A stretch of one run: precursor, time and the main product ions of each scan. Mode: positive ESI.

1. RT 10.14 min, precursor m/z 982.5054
-----
146.9811   0.288
184.0692   0.075
421.2363   0.075
573.4915   0.090
595.3539   0.043
595.4747   0.319
596.4810   0.112
719.4597   0.299
720.3781   0.057
720.4664   0.153
721.4510   0.068
778.3449   0.065
778.3998   0.062
778.5381   1.000
779.5413   0.555
780.4587   0.049
780.5479   0.131
804.5570   0.066
846.4897   0.046
846.5330   0.067
-----

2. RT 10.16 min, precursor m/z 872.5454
-----
146.9795   0.630
184.0720   0.174
237.2131   0.042
298.1593   0.063
595.4941   0.050
599.5102   0.175
600.5087   0.117
601.4868   0.040
619.4822   0.057
620.4438   0.050
620.4739   0.056
621.3611   0.064
621.4895   0.553
622.4945   0.202
623.4553   0.044
645.4764   0.064
743.4817   0.092
745.4874   0.497
746.4872   0.192
778.5283   0.120
779.5427   0.066
802.5285   0.110
803.5423   0.099
804.5585   1.000
805.5641   0.592
806.5750   0.150
-----

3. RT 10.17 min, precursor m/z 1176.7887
-----
146.9802   0.087
184.0722   0.168
595.4774   0.143
596.4684   0.051
719.4625   0.336
720.4732   0.113
769.4710   0.044
778.3702   0.044
778.5369   1.000
779.5408   0.437
780.5438   0.101
804.5333   0.049
804.5695   0.049
828.5537   0.111
829.5519   0.046
-----

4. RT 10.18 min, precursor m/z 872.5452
-----
146.9809   0.947
164.9915   0.042
184.0709   0.231
185.0784   0.043
298.1625   0.083
595.4420   0.066
595.4886   0.061
599.4928   0.158
600.5193   0.059
601.5153   0.046
619.4717   0.087
620.4740   0.053
621.3747   0.052
621.4902   0.597
622.4109   0.044
622.4639   0.223
623.4726   0.063
645.4819   0.042
719.4686   0.071
743.4584   0.055
745.3617   0.086
745.4795   0.576
746.4861   0.249
747.4914   0.126
778.5488   0.131
779.5385   0.062
802.5353   0.140
803.5311   0.058
804.3922   0.057
804.5624   1.000
805.5540   0.397
806.5615   0.146
806.6124   0.052
807.5798   0.041
829.5590   0.044
870.6107   0.054
-----

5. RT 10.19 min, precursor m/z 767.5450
-----
146.9801   0.175
184.0733   1.000
185.0745   0.064
583.4731   0.084
584.4812   0.043
595.4684   0.051
596.4659   0.045
707.4674   0.092
708.4498   0.041
719.4651   0.080
756.5594   0.090
767.5488   0.073
-----

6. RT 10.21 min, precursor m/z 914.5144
-----
146.9810   0.501
573.5010   0.087
574.4546   0.040
595.4769   0.438
596.4716   0.147
597.4777   0.046
719.4624   0.458
720.4704   0.225
721.4542   0.045
778.5391   1.000
779.3602   0.041
779.5411   0.452
780.5101   0.066
780.5598   0.138
-----

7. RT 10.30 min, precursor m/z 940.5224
-----
135.1178   0.049
146.9784   0.781
164.9908   0.081
205.9832   0.059
573.4875   0.057
574.4877   0.045
595.4579   0.071
599.4972   0.211
600.5143   0.072
617.4531   0.044
621.4122   0.085
621.4871   0.467
622.3882   0.046
622.4794   0.136
623.4402   0.048
623.4944   0.087
623.5297   0.062
719.4703   0.108
720.4583   0.046
744.4568   0.059
745.3810   0.047
745.4728   0.518
746.3469   0.059
746.4878   0.262
747.4882   0.094
778.5040   0.186
778.5439   0.126
779.5255   0.079
780.5498   0.055
802.5458   0.048
804.5456   1.000
805.4504   0.115
805.5560   0.417
806.5188   0.091
806.5900   0.098
830.5596   0.096
-----

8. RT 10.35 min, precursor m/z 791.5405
-----
146.9801   0.463
164.9926   0.044
184.0703   1.000
185.0793   0.049
573.4921   0.068
574.4859   0.050
595.4650   0.214
596.4724   0.075
607.4606   0.068
609.4702   0.046
621.4865   0.243
622.4835   0.095
666.4775   0.045
719.4617   0.213
720.4632   0.128
725.5527   0.084
726.5583   0.042
731.4587   0.053
733.4811   0.050
734.4821   0.042
745.4739   0.213
746.4856   0.107
778.5335   0.583
779.5400   0.298
780.5480   0.084
791.5385   0.065
-----

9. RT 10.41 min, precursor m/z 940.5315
-----
146.9808   0.386
184.0657   0.053
502.3040   0.049
599.4890   0.088
600.4641   0.074
621.4737   0.456
622.4766   0.200
623.5075   0.041
719.4557   0.041
745.3036   0.041
745.3866   0.100
745.4781   0.331
746.4805   0.188
747.4449   0.052
747.4962   0.051
778.5283   0.067
779.4952   0.046
804.3361   0.043
804.4532   0.139
804.5522   1.000
805.5618   0.519
806.5544   0.145
828.5249   0.041
830.5786   0.056
-----

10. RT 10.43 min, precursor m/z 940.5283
-----
146.9786   0.461
164.9949   0.105
184.0588   0.052
261.1815   0.042
558.4912   0.046
595.4663   0.097
597.4681   0.044
599.5101   0.183
600.4752   0.077
600.5339   0.080
621.3556   0.058
621.4893   0.603
622.4336   0.106
622.4931   0.235
623.4757   0.046
719.4034   0.053
719.4522   0.042
743.4588   0.056
745.4174   0.144
745.4854   0.522
746.3658   0.046
746.4770   0.292
747.4777   0.094
771.4240   0.043
778.5473   0.086
779.4543   0.053
804.3716   0.080
804.4719   0.206
804.5505   1.000
805.4467   0.073
805.4969   0.152
805.5621   0.596
806.5131   0.137
807.5430   0.048
829.5569   0.043
872.5375   0.043
-----

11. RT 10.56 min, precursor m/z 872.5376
-----
146.9790   0.502
164.9916   0.048
184.0713   0.063
313.2727   0.042
599.5013   0.134
600.5000   0.079
621.4828   0.789
622.4891   0.269
623.4919   0.072
745.4765   0.670
746.4847   0.223
747.4682   0.067
804.5508   1.000
805.5504   0.559
806.5588   0.153
-----

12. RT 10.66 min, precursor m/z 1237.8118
-----
146.9801   0.042
719.4335   0.078
725.5662   0.063
745.4868   0.066
746.4789   0.044
767.4252   0.041
767.5366   0.054
778.3701   0.044
778.5385   1.000
779.4162   0.043
779.5337   0.483
780.5513   0.129
781.5591   0.068
802.5457   0.057
804.5505   0.593
805.4524   0.066
805.5489   0.269
806.5751   0.153
828.5445   0.046
829.5713   0.043
830.5901   0.083
831.5582   0.041
842.5870   0.048
846.4746   0.067
846.5292   0.134
847.5412   0.065
872.5349   0.094
873.5475   0.052
-----

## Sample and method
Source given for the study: animalia
Mass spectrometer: maXis
Preparation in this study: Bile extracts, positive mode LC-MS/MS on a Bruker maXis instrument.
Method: positive mode LC-MS/MS, maXis
Material: bile
Project: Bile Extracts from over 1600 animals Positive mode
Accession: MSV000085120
